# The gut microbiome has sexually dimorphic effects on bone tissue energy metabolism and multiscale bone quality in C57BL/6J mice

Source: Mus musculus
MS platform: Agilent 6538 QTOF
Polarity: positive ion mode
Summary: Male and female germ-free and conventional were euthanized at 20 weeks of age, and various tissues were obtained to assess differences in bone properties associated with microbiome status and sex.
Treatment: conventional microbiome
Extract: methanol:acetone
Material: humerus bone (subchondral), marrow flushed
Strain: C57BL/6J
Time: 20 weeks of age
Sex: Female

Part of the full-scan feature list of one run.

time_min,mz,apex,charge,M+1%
3.04,573.332,7.9e3,-,-
3.04,312.021,6.7e3,-,-
3.07,227.048,6.7e4,1,11
3.07,552.302,2.4e4,2,54
3.07,385.171,1.5e4,-,-
3.07,206.070,9.3e3,-,-
3.07,244.072,8.9e3,-,-
3.07,243.019,6.5e3,-,-
3.07,627.308,6.2e3,-,-
3.09,371.159,2.6e4,-,-
3.09,439.141,8.3e3,-,-
3.09,387.133,5.8e3,-,-
3.11,357.143,2.6e4,-,-
3.11,520.315,2.2e4,2,55
3.11,528.302,1.3e4,2,51
3.11,295.033,1.0e4,-,-
3.11,425.131,8.1e3,-,-
3.11,364.164,6.2e3,-,-
3.13,481.253,2.6e5,1,23
3.13,497.230,1.2e5,1,22
3.13,504.328,2.2e4,1,30
3.13,476.299,1.9e4,1,25
3.13,343.126,1.1e4,-,-
3.20,598.391,9.9e3,2,70
3.22,363.016,8.2e3,-,-
3.22,606.380,8.0e3,-,-
3.22,581.321,7.9e3,-,-
3.25,407.182,3.6e4,1,21
3.25,573.840,6.7e3,-,-
3.29,423.154,7.8e3,-,-
3.32,520.323,1.1e4,-,-
3.34,542.327,2.3e4,2,47
3.34,542.254,2.3e4,1,51
3.34,550.318,1.5e4,2,51
3.36,526.282,4.1e4,1,25
3.36,548.353,1.9e4,-,-
3.36,116.106,1.1e4,-,-
3.36,139.100,6.9e3,-,-
3.38,542.262,2.3e4,-,-
3.38,106.108,5.8e3,-,-
3.41,158.959,1.8e4,-,-
3.43,620.402,1.1e4,2,61
3.43,628.389,1.0e4,2,61
3.43,564.845,8.9e3,-,-
3.43,362.924,8.0e3,-,-
3.43,336.925,5.9e3,-,-
3.45,175.150,6.8e3,-,-
3.50,226.948,5.7e4,-,-
3.50,451.212,2.1e4,-,-
3.50,467.182,8.3e3,-,-
3.50,566.880,6.2e3,-,-
3.50,312.009,5.8e3,-,-
3.52,208.152,6.4e3,-,-
3.54,430.908,9.2e3,-,-
3.56,572.325,1.5e4,2,77
3.56,200.950,1.0e4,-,-
3.56,580.315,6.5e3,-,-
3.59,120.097,2.4e4,-,-
3.59,208.147,7.6e3,-,-
3.61,569.309,1.1e5,1,29
3.61,120.101,2.6e4,-,-
3.61,582.302,8.2e3,-,-
3.61,104.239,6.4e3,-,-
3.61,104.246,6.3e3,-,-
3.61,637.295,6.0e3,-,-
3.63,585.277,8.5e4,1,28
3.63,566.325,2.6e4,2,64
3.63,574.315,2.3e4,2,64
3.63,592.383,1.5e4,-,-
3.63,650.399,9.9e3,2,71
3.63,642.415,9.1e3,2,78
3.63,420.882,6.7e3,-,-
3.63,498.891,5.8e3,-,-
3.66,365.100,8.2e3,-,-
3.66,378.897,6.5e3,-,-
3.68,586.354,1.0e4,-,-
3.68,352.897,6.7e3,-,-
3.68,174.934,5.8e3,-,-
3.70,242.922,2.5e4,-,-
3.70,624.846,6.2e3,-,-
3.70,446.879,6.2e3,-,-
3.72,608.866,5.8e3,-,-
3.75,495.231,1.1e4,-,-
3.75,511.209,6.0e3,-,-
3.77,594.340,1.3e4,2,63
3.77,106.062,6.2e3,-,-
3.77,218.915,5.8e3,-,-
3.79,586.860,6.3e3,-,-
3.81,216.918,2.1e4,-,-
3.81,596.325,2.0e4,2,73
3.81,588.343,1.9e4,2,65
3.81,137.110,1.6e4,-,-
3.81,604.318,9.9e3,2,63
3.81,602.328,6.6e3,2,69
3.84,672.419,1.0e4,2,56
3.84,234.891,6.7e3,-,-
3.84,664.426,6.3e3,2,68
3.86,629.305,7.2e4,1,31
3.86,613.328,5.9e4,1,32
3.86,232.891,1.7e4,-,-
